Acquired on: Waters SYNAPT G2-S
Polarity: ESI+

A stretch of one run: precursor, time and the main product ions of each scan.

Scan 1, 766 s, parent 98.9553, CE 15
m/z|RA
93.2824|367
96.3191|999

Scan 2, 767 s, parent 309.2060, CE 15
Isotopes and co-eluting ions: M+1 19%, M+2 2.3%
m/z|RA
115.0474|20
125.8621|21
133.0974|30
188.0941|40
191.0162|106
210.9358|38
223.0739|140
223.1468|96
224.0052|30
226.1280|52
227.1034|47
230.2120|38
242.1424|34
243.1332|50
245.1312|37
253.1000|45
255.9278|45
265.0229|92
265.1960|42
266.9989|40
267.0150|62
267.1193|26
279.1390|55
291.9576|99
294.1340|26
300.7370|38
309.2072|999

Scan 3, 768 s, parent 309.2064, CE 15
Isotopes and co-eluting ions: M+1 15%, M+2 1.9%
m/z|RA
54.0444|88
62.0000|82
69.0634|115
74.0949|109
77.9336|117
78.9942|299
79.0890|100
83.0798|117
112.0534|121
120.0509|246
146.9809|78
154.8492|78
168.0066|133
183.0386|100
189.7889|111
204.1129|121
209.8402|115
212.0249|86
226.9766|84
232.2728|100
237.1853|154
256.1482|135
263.2626|189
287.2312|107
294.1640|84
296.1846|166
301.1823|100
309.2059|999

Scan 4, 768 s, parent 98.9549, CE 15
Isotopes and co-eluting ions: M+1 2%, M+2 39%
m/z|RA
52.7287|999
59.1575|127
62.3125|108
84.3732|133
88.2186|230
96.4190|230

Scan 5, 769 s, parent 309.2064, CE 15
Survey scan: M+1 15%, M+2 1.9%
m/z|RA
79.0501|163
87.9819|266
95.0781|54
112.9720|67
114.9783|58
135.0050|90
140.8652|58
157.0707|114
161.0628|94
163.0578|58
165.0671|67
166.9952|107
177.0192|58
178.8371|60
193.0966|76
212.8782|63
223.1255|96
225.0234|51
240.1143|204
243.0746|56
248.9905|125
256.2588|74
282.2773|67
292.0309|81
294.2886|90
296.1598|76
309.2032|356
309.2097|999

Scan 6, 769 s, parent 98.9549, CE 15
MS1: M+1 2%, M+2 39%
m/z|RA
74.6697|999

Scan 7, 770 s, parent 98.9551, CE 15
m/z|RA
50.9068|689
51.9196|307
52.0564|341
52.9117|442
53.9596|538
54.9539|269
55.0407|288
58.0901|768
62.0800|711
65.9661|307
69.0993|384
70.9915|288
72.0143|500
75.1035|307
77.0787|999
84.9497|343
85.8911|382
85.9396|307
88.0378|384
90.8812|403

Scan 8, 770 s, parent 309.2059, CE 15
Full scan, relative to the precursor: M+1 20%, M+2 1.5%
m/z|RA
81.0628|168
94.0873|125
98.9785|159
105.0632|434
115.0169|236
124.8811|232
126.9735|140
126.9881|150
134.9872|154
142.0585|227
156.9754|169
163.1075|212
169.0986|270
183.0859|208
185.7841|405
186.1000|232
197.0923|217
206.7996|179
207.1166|135
216.9960|208
243.1725|169
255.2732|212
258.1726|183
268.0009|164
273.7371|381
276.1053|135
281.0500|179
309.2062|999

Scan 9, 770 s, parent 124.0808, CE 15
m/z|RA
109.0306|999
124.0808|423

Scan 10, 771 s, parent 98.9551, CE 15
m/z|RA
62.5468|999
69.6053|809

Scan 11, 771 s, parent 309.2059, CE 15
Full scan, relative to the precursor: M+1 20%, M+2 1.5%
m/z|RA
84.0760|734
91.0487|325
111.0375|288
118.8690|260
133.0683|214
136.9868|372
137.0879|279
145.0710|381
149.0647|307
152.0415|567
157.0466|279
157.0595|288
211.0739|372
218.1211|214
226.8550|316
227.0646|297
228.1340|242
252.1133|270
253.0616|214
260.8824|511
268.0025|753
279.1316|270
291.1372|725
294.1574|390
294.1670|353
294.2749|223
295.2053|381
309.2081|999

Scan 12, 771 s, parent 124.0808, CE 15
m/z|RA
99.0367|666
100.4085|851
107.0526|999

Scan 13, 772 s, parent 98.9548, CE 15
m/z|RA
51.9356|386
53.0106|340
62.9415|999
68.9826|681
72.9055|465
73.9995|431
74.0305|363
79.9053|431
83.0944|772
83.9095|522
86.0593|633
87.9984|590
89.0395|500
89.9193|795
92.0497|885

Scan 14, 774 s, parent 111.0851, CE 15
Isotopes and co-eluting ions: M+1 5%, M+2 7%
m/z|RA
70.0598|999
93.0376|825
96.9519|394
111.0867|663

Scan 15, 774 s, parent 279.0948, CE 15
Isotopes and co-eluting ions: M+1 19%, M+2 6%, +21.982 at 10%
m/z|RA
72.0736|35
81.0635|29
97.0615|34
105.0399|42
107.0781|52
111.1132|46
121.0956|32
123.9522|49
128.0553|50
141.0627|49
155.0647|30
164.1171|38
169.8393|30
171.0336|124
171.8597|53
172.8558|45
173.0482|99
173.1041|43
178.1014|36
182.8829|34
183.0296|102
193.0485|31
193.0760|36
201.0426|999
202.0417|122
207.1136|28
222.1366|50
279.0963|588

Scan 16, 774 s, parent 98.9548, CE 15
m/z|RA
99.0497|999

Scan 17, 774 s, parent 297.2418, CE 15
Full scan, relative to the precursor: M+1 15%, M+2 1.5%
m/z|RA
69.0626|168
106.0640|120
112.0325|86
123.0739|98
136.1068|92
176.0864|199
181.0979|126
182.1149|77
185.1321|70
191.0886|322
198.8753|67
208.9895|138
211.1089|80
213.0342|70
214.0927|86
217.1070|116
220.0244|129
225.1593|144
230.9354|86
232.1530|196
240.1262|83
252.0277|86
253.8587|187
267.0446|120
267.2099|70
272.7237|74
281.0630|545
297.2401|999

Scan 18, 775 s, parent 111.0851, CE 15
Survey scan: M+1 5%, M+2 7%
m/z|RA
84.9375|232
95.0545|244
98.9537|999

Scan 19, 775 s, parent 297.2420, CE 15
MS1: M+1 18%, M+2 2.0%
m/z|RA
81.0634|111
88.0940|97
96.9670|83
98.0505|93
100.9693|238
101.8800|162
123.9765|106
139.1365|88
141.1766|90
144.8982|81
182.0079|197
183.0809|150
187.0475|95
192.8376|88
195.1497|116
203.1270|157
225.7434|153
234.0515|130
237.8084|88
242.0596|109
249.2082|109
255.1171|95
257.0660|132
257.1885|104
265.9154|104
267.8812|111
281.0703|85
297.2415|999

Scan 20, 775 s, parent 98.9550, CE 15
m/z|RA
70.9421|999

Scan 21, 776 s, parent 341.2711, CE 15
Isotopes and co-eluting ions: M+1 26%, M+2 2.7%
m/z|RA
118.9613|18
136.8733|55
141.0801|18
147.0527|21
150.0972|50
157.1163|23
164.8686|20
170.0810|19
171.8701|19
174.8614|16
185.8704|22
187.8867|18
200.0910|19
201.9063|91
214.9758|35
215.8640|32
234.0634|38
235.0716|40
235.1057|16
249.7608|64
254.9280|23
286.8477|17
286.9677|28
287.0763|20
301.2218|25
325.2107|23
334.2327|69
341.2711|999

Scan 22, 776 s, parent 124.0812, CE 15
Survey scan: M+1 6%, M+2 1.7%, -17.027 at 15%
m/z|RA
58.4187|291
84.3202|431
109.0746|744
111.0860|999
124.0816|294

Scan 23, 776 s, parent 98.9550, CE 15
m/z|RA
73.0701|999
92.3443|877

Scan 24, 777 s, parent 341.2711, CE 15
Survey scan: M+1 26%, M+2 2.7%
m/z|RA
79.8859|20
98.9551|16
105.0291|20
110.0522|21
113.8629|12
126.1258|29
133.0434|16
178.0662|25
182.8803|13
186.0819|25
202.0795|16
214.1237|43
216.9946|37
219.1747|25
226.0439|17
243.2114|26
259.0428|11
282.2228|31
295.2051|77
301.1386|20
301.2102|24
305.2084|13
315.2727|17
323.1147|72
325.2200|18
327.8605|19
332.2198|28
341.2723|999

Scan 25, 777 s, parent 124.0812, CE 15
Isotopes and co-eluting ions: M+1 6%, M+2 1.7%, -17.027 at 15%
m/z|RA
65.0202|539
70.2997|248
80.0435|999

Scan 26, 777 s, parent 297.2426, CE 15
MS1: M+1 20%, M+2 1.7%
m/z|RA
92.8891|107
104.0729|117
108.9338|95
113.8443|113
118.0513|99
119.0077|77
129.8740|105
130.0712|123
145.0594|80
165.0316|119
167.9703|135
200.0715|115
201.0716|97
210.0906|99
230.0348|117
238.9847|115
250.0634|93
255.0098|81
265.0163|91
267.0345|99
268.0403|139
270.8425|131
279.7052|222
281.1817|81
282.2204|93
283.7738|85
284.1058|103
297.2415|999

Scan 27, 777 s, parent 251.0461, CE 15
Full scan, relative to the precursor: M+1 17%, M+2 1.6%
m/z|RA
70.0579|26
77.0314|116
95.0429|50
129.0034|34
137.0905|27
147.0849|39
151.0505|32
152.0572|712
153.0604|135
153.0645|185
164.9669|22
168.0549|102
171.1134|67
175.0115|63
175.0164|35
179.1611|32
210.9861|30
214.1110|33
215.0223|350
216.0246|32
219.8772|41
226.0284|35
226.1053|53
233.0356|69
233.0428|38
234.0682|36
237.0692|36
251.0464|999

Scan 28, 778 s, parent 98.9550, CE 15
m/z|RA
60.4428|999
62.6358|437
74.1180|513

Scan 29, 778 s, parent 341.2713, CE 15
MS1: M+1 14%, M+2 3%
m/z|RA
74.0539|31
105.9473|46
120.8737|31
120.8797|37
123.0750|45
140.8533|42
145.0952|85
145.1364|45
157.0601|45
158.0427|104
164.8701|49
169.0714|74
178.0770|35
184.2024|29
208.1188|43
214.0708|88
234.9989|40
236.9115|52
245.1903|43
255.1692|36
267.2108|51
271.2131|35
275.1000|47
297.1799|74
298.1730|39
300.1321|72
316.0678|32
341.2702|999

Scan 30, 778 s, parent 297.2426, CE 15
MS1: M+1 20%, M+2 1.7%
m/z|RA
82.0426|105
93.0629|95
106.0351|106
138.1205|50
141.0633|88
144.0798|77
160.0747|74
167.8638|93
169.0011|93
186.1158|86
202.1288|114
205.0351|161
212.0116|69
213.1652|54
215.1041|65
215.8885|80
225.1610|99
237.0438|67
239.0301|71
241.0619|80
252.0543|73
254.0930|54
258.8663|58
268.1771|170
269.1519|95
283.9652|71
287.3189|58
297.2426|999

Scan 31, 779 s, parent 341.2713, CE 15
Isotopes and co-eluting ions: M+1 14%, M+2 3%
m/z|RA
63.0157|58
119.0438|33
126.8723|33
129.0074|21
130.8662|56
136.0686|22
138.1236|107
140.0004|36
141.0661|120
148.0211|58
162.0947|39
187.1092|39
215.8605|195
216.1111|18
217.8370|69
241.0742|35
254.8626|29
258.1613|36
260.8871|22
267.1750|41
272.1527|57
283.1317|19
301.1380|55
304.2144|22
325.2186|80
327.2362|25
339.1784|22
341.2677|999

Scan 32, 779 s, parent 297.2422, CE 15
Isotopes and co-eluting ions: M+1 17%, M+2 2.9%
m/z|RA
96.0394|73
102.9516|382
124.0811|107
124.8713|73
124.9519|184
135.0836|99
138.1210|338
142.0717|206
154.1146|70
156.9533|70
170.0403|77
173.0910|187
174.0937|121
174.8608|294
190.9972|73
211.0335|158
213.0887|617
216.8803|165
226.8811|107
235.0725|95
252.1353|99
256.1340|121
265.0216|250
267.0357|209
281.0528|77
281.0667|103
282.0632|195
297.2409|999

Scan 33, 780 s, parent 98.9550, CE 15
m/z|RA
73.9597|999

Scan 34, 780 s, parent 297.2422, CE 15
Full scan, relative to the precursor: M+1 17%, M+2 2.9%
m/z|RA
99.0741|75
105.0627|77
119.0805|146
129.8736|87
133.0957|138
136.9854|110
150.0610|193
152.0577|303
155.0505|343
159.1098|98
159.1589|154
184.2231|102
190.1109|236
192.1203|122
193.0668|185
195.9744|83
203.1765|110
215.8922|106
219.1127|272
223.1091|126
239.0786|110
248.9918|248
250.9725|165
267.2121|91
281.0518|260
282.0533|79
282.1486|126
297.2446|999

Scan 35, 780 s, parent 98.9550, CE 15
m/z|RA
67.9470|999

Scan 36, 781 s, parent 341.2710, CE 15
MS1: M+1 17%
m/z|RA
70.0213|53
82.0209|53
102.0844|66
110.0483|37
130.0734|130
145.0688|41
155.0811|41
158.0643|68
167.0084|45
170.8635|35
186.8073|37
194.8791|78
195.0756|60
200.8052|51
201.0052|105
201.1275|49
206.9061|70
220.1920|95
237.8420|33
241.1538|49
243.1072|82
254.7197|76
258.0229|39
287.2009|37
300.1710|51
325.2146|105
326.2188|95
341.2731|999

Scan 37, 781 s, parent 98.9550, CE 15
m/z|RA
50.0692|274
50.9749|178
54.0455|238
57.9061|250
60.0103|166
65.9718|345
67.0547|380
71.0486|250
72.9568|357
77.9623|928
77.9767|785
78.0455|928
78.0921|202
79.9230|285
84.0194|245
87.9853|178
90.0592|999
92.8670|166
93.9982|274
95.9538|320

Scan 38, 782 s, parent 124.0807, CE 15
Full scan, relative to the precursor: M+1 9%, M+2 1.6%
m/z|RA
107.0520|999
111.0852|368
124.0791|199
124.0831|728

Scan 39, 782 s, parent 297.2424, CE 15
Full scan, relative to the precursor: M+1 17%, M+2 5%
m/z|RA
81.0629|945
105.0646|206
116.1003|206
118.9577|152
137.9798|532
148.9366|225
159.0634|348
160.0794|999
166.0016|413
172.0741|195
174.8565|282
175.1440|358
184.8912|217
190.9963|348
194.0921|217
198.1004|434
201.0655|326
207.9891|250
211.1437|391
239.1306|239
241.0551|282
241.8839|185
245.1663|163
250.0628|423
250.9725|348
267.2056|228
297.2452|789

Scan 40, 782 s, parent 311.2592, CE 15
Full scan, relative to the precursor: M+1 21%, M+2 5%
m/z|RA
91.0478|357
114.8947|91
123.9502|112
129.0629|192
138.0809|219
141.1725|101
155.8817|117
157.0799|326
162.9824|107
166.0719|139
169.8763|117
171.0993|139
173.0792|481
176.0942|112
177.1605|171
181.8877|117
210.8790|144
212.8657|155
235.0893|587
243.1215|91
248.9821|96
250.9660|101
253.1310|128
271.1223|278
295.2014|144
305.0125|150
308.1270|166
311.2593|999

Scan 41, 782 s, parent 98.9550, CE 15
m/z|RA
90.4345|999

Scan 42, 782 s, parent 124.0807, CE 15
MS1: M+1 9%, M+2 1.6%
m/z|RA
111.0768|268
124.0815|999

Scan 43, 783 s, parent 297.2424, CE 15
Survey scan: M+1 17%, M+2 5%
m/z|RA
115.9587|666
129.0455|394
131.0801|359
146.9930|448
156.8822|448
157.0848|487
157.0953|819
171.0510|487
174.0900|397
174.1002|500
178.9570|909
196.1065|474
197.8763|461
200.0947|461
213.0696|628
227.1450|768
227.1735|986
229.1397|704
231.0215|423
233.0540|448
250.9865|551
253.0827|461
253.1953|909
255.0997|577
263.2410|371
281.0542|371
293.9595|999
297.2440|504

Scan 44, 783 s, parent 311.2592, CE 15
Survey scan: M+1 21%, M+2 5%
m/z|RA
91.0497|353
93.0630|328
100.9527|211
121.0814|349
124.0691|95
136.0360|73
149.1287|271
155.0476|181
161.0739|95
171.0864|190
174.8622|185
178.0683|198
179.0827|78
183.1145|254
185.0044|168
185.9963|90
202.0969|86
209.1260|142
212.1167|207
225.9694|116
226.0652|95
226.8480|366
230.0064|142
252.0216|125
270.9792|129
281.2481|220
283.0486|155
311.2578|999

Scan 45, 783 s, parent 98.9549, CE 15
m/z|RA
51.0605|171
54.9271|536
56.0304|183
57.0642|183
61.9707|597
64.0948|292
66.9054|219
71.0843|231
74.0051|999
75.0202|195
85.8850|378
88.0547|268
90.9929|268
92.0770|426
92.9689|341
95.8995|183
96.8788|205
96.9507|268

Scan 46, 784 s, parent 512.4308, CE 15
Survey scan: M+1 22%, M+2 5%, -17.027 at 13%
m/z|RA
87.0392|190
98.9668|161
133.0796|461
155.1024|199
166.9962|165
194.1609|207
198.1473|165
227.1927|199
227.9885|157
262.7987|165
265.1656|186
273.8001|152
294.7134|478
295.2051|152
302.2783|347
325.9654|174
326.6548|398
327.2009|419
347.7757|157
414.8120|356
415.1773|161
446.4668|999
494.2469|165
495.3960|509
495.4080|355
496.3966|170
496.4068|215
512.4327|515

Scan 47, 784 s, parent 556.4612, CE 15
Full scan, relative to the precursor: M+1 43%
m/z|RA
89.0538|199
133.0817|306
139.9096|178
156.9670|214
171.1321|245
172.0207|250
194.0124|245
199.9538|219
247.9418|240
258.2512|194
264.2654|230
285.7285|153
299.1040|255
371.7701|184
374.9731|173
384.4017|168
392.8100|275
406.8761|194
427.0348|168
441.2328|683
451.9653|230
459.3686|194
471.5393|153
490.6655|372
508.3887|439
523.1837|321
525.0732|204
539.4405|999

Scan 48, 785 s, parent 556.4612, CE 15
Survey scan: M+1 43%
m/z|RA
89.0472|123
89.0518|724
89.0556|244
93.0628|214
140.1009|296
158.0644|203
171.1292|175
175.0187|203
232.8134|219
235.9312|148
254.2088|170
269.0791|214
270.9899|296
281.9738|208
288.1685|192
311.0486|307
339.1484|131
371.2364|203
382.8413|241
420.1767|131
425.8806|263
435.2491|159
523.3069|329
534.8962|186
539.4422|336
540.4352|148
541.4262|164
556.4620|999

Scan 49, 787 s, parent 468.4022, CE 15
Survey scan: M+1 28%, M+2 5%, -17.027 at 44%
m/z|RA
88.0165|105
89.0513|121
106.0689|167
134.9660|206
142.0552|151
191.8447|144
227.0862|183
255.1343|128
279.1920|105
282.8172|301
289.6868|167
297.9394|183
317.2516|193
322.8026|200
337.2180|108
360.0749|115
363.3210|229
372.9435|108
378.3046|167
407.3405|108
427.3577|105
435.3178|190
438.2594|141
451.2905|111
451.3792|999
452.3768|193
454.3487|138
462.8569|124

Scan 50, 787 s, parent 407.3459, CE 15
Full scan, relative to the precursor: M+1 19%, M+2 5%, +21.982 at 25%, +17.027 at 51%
m/z|RA
65.0839|330
80.0519|225
89.0534|999
90.0586|215
124.9860|563
139.0293|330
150.0134|265
171.0278|233
183.8164|281
198.0490|418
198.8673|354
199.1687|563
247.1680|426
255.2034|241
257.9037|265
262.1544|314
265.1212|209
279.0478|354
296.1628|201
308.8486|273
314.2132|491
331.9295|314
336.1181|330
336.1712|290
336.8015|298
362.0962|201
368.2652|595
387.1491|241

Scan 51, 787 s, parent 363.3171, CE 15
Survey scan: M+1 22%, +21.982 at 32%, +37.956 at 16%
m/z|RA
82.0595|154
89.0535|999
133.0816|759
136.0874|394
136.8752|474
151.1044|251
167.0423|342
167.1385|280
168.0267|160
174.0756|166
176.0897|274
181.9787|137
189.1115|160
194.0215|354
197.0566|143
202.1238|280
236.8965|171
252.0956|188
263.1346|257
267.1034|205
270.0924|428
271.3341|228
301.1268|217
304.2060|274
309.1368|308
309.1498|160
311.2004|166
345.2178|303
